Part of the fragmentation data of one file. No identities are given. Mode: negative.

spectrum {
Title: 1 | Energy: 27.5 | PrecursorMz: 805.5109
# M/Z Relative
59.0137 28
61.9883 25
71.0138 25
89.0244 24
101.0244 26
113.0247 12
161.0457 13
195.1390 80
223.1338 61
253.0928 164
256.1324 12
275.2014 62
293.2122 1000
294.2155 85
569.4227 13
}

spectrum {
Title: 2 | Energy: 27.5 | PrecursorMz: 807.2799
# M/Z Relative
59.0137 25
61.9883 49
93.0343 16
121.0657 16
165.0556 157
195.0440 19
196.0522 11
197.0604 11
223.0395 20
224.0474 50
225.0551 48
226.0620 21
239.0700 12
240.0771 11
341.0817 16
344.1039 13
369.0750 13
370.0833 24
371.0913 15
385.1073 17
594.1672 12
595.1733 19
610.1674 14
611.1681 58
625.1871 51
626.1934 58
641.2174 1000
642.2208 213
}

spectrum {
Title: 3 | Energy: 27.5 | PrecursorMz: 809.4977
# M/Z Relative
90.0594 782
277.2153 1000
311.1807 824
443.1365 820
451.8174 851
669.1351 967
707.1056 824
}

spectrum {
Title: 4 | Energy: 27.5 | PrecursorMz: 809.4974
# M/Z Relative
61.9882 1000
78.9591 634
99.9259 769
179.8923 356
196.8946 824
204.1334 349
260.0100 393
}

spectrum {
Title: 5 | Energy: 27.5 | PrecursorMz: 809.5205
# M/Z Relative
59.0138 10
263.2012 1000
264.2046 91
277.2169 124
278.2204 10
}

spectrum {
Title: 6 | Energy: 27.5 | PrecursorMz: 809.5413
# M/Z Relative
59.0137 14
61.9882 20
113.0971 15
179.1439 10
195.1388 149
277.2169 148
278.2203 20
295.2275 1000
296.2312 91
}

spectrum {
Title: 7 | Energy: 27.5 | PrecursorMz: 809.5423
# M/Z Relative
59.0138 34
125.0972 23
149.0968 10
183.1390 15
185.1182 59
197.1181 16
253.0922 13
275.2020 14
279.2328 91
293.2120 1000
294.2154 97
}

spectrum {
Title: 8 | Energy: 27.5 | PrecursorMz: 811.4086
# M/Z Relative
59.0138 56
61.9883 1000
71.0138 44
85.0296 14
89.0246 27
99.0816 12
101.0245 25
113.0246 14
116.9285 10
119.0351 12
123.0451 29
127.0765 19
129.0561 12
147.0452 45
153.0558 19
499.1826 11
663.3599 99
664.3641 16
}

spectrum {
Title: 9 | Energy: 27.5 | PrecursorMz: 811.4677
# M/Z Relative
61.9883 83
71.0137 11
79.9575 10
119.0501 10
183.0119 279
184.0163 14
221.1181 10
295.2262 10
297.1526 1000
298.1561 83
}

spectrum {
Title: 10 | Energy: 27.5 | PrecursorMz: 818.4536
# M/Z Relative
61.9883 1000
121.0293 14
165.0189 11
291.1971 10
}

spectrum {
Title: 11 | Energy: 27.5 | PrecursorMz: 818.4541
# M/Z Relative
61.9883 1000
}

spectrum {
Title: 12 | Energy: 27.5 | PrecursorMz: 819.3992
# M/Z Relative
59.0138 1000
61.9883 189
71.0139 28
80.9653 12
89.0247 21
97.0297 16
101.0245 16
141.0170 536
142.0203 13
142.0509 24
279.2324 68
361.2350 47
397.1355 95
398.1392 11
415.1466 21
419.1186 23
437.1270 33
469.0651 16
677.3752 12
699.3573 19
}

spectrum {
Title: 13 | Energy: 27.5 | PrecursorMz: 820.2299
# M/Z Relative
61.9883 1000
}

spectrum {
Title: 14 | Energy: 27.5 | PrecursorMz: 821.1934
# M/Z Relative
61.9882 19
96.9930 20
107.0136 17
119.0502 37
121.0295 15
123.0449 25
134.0371 25
143.0503 37
151.0035 79
163.0034 15
163.0398 22
178.9985 36
243.0294 63
251.0709 45
252.0776 17
254.0210 17
255.0296 164
271.0245 351
272.0279 27
280.0747 31
295.0964 29
300.0272 675
301.0346 316
302.0377 21
357.0974 371
358.1005 38
463.0880 1000
464.0911 119
}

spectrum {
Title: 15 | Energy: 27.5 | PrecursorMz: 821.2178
# M/Z Relative
73.0294 80
99.0087 18
99.9258 112
116.9286 1000
117.0194 151
117.9287 49
435.1867 14
}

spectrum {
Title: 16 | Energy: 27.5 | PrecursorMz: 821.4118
# M/Z Relative
59.0138 1000
61.9883 584
71.0138 28
78.9190 19
78.9590 211
80.9651 34
89.0243 22
96.9697 18
97.0291 17
101.0239 19
141.0170 538
142.0200 15
142.0512 20
152.9958 190
277.2174 17
281.2494 59
291.1965 18
292.1996 19
293.2114 43
309.2082 15
363.2505 44
397.1356 104
415.1456 21
419.1151 24
437.1264 30
469.0640 25
701.3698 40
821.4073 62
}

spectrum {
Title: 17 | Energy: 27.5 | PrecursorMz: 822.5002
# M/Z Relative
61.9883 1000
70.0854 13
}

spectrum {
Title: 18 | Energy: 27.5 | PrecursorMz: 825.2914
# M/Z Relative
59.0138 21
61.9883 41
119.0502 10
137.0607 31
169.0658 12
181.0507 179
182.0734 20
187.0403 12
197.0596 19
198.0685 78
211.1342 12
225.0550 31
226.0634 683
227.0666 42
241.0869 1000
242.0900 78
313.1447 40
386.1148 10
401.1418 10
567.2458 19
761.3734 27
}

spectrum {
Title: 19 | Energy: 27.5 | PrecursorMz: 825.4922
# M/Z Relative
61.9883 1000
78.9590 127
93.1059 88
116.9286 165
298.0324 102
299.1680 99
573.3063 119
784.5510 119
}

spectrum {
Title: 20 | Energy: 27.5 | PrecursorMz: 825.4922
# M/Z Relative
61.9883 1000
78.9593 240
147.9775 162
205.8541 180
277.2171 365
293.2120 378
410.8301 170
784.2101 201
}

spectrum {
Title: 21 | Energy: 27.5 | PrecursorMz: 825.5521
# M/Z Relative
59.0137 16
61.9882 14
277.2169 1000
278.2203 95
279.2326 150
280.2364 12
327.2171 12
}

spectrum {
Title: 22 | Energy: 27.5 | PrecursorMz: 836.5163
# M/Z Relative
61.9883 1000
80.9652 29
}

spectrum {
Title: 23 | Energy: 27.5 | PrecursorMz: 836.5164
# M/Z Relative
61.9883 1000
}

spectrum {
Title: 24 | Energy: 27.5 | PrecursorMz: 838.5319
# M/Z Relative
61.9883 1000
}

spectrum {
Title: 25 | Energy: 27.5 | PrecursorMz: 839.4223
# M/Z Relative
59.0138 1000
60.0172 10
61.9883 40
70.0972 21
108.0216 27
116.9286 11
121.0295 10
123.0449 27
160.0536 11
188.0482 10
203.0712 37
251.0706 32
261.0553 35
262.0635 21
263.0714 34
264.0443 13
277.2170 559
278.0953 31
278.2208 53
279.0661 123
279.0966 11
280.0721 13
291.0660 12
294.0899 100
309.1129 469
310.1165 53
339.1236 129
340.1291 16
}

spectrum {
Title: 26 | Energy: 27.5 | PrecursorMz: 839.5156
# M/Z Relative
59.0137 33
61.9883 27
71.0139 19
71.0501 18
83.0502 16
85.0658 16
89.0243 10
97.0296 25
97.0658 12
109.0657 16
111.0814 10
127.0765 10
147.0450 16
165.1283 16
171.1028 19
179.1437 14
195.1389 83
197.1184 26
221.1546 68
223.1340 51
239.1653 17
247.2057 18
273.1856 11
291.1965 268
292.1999 22
293.2119 19
309.2069 1000
310.2101 94
}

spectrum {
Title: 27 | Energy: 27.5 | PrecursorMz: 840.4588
# M/Z Relative
61.9883 1000
}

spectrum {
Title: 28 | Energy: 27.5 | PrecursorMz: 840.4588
# M/Z Relative
61.9883 1000
}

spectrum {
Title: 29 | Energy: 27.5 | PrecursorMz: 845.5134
# M/Z Relative
61.9883 1000
782.5178 39
783.5215 12
}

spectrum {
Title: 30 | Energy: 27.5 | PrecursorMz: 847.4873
# M/Z Relative
61.9882 38
63.9622 10
71.0137 90
73.0294 18
78.9859 75
79.9573 164
80.9651 862
82.9608 18
85.0293 35
87.0087 28
94.9808 187
96.9600 23
97.0295 18
101.0244 22
106.9807 31
122.9758 73
125.0247 30
134.9757 57
136.9910 15
148.9914 56
152.9863 55
164.9861 114
206.9968 30
225.0072 190
255.2326 16
537.2690 15
591.2456 11
847.4869 1000
}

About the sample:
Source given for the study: Bletilla striata
Acquired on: Q Exactive
Project: Reference metabolome of Bletilla striata, several tissues, redundant spectra removed
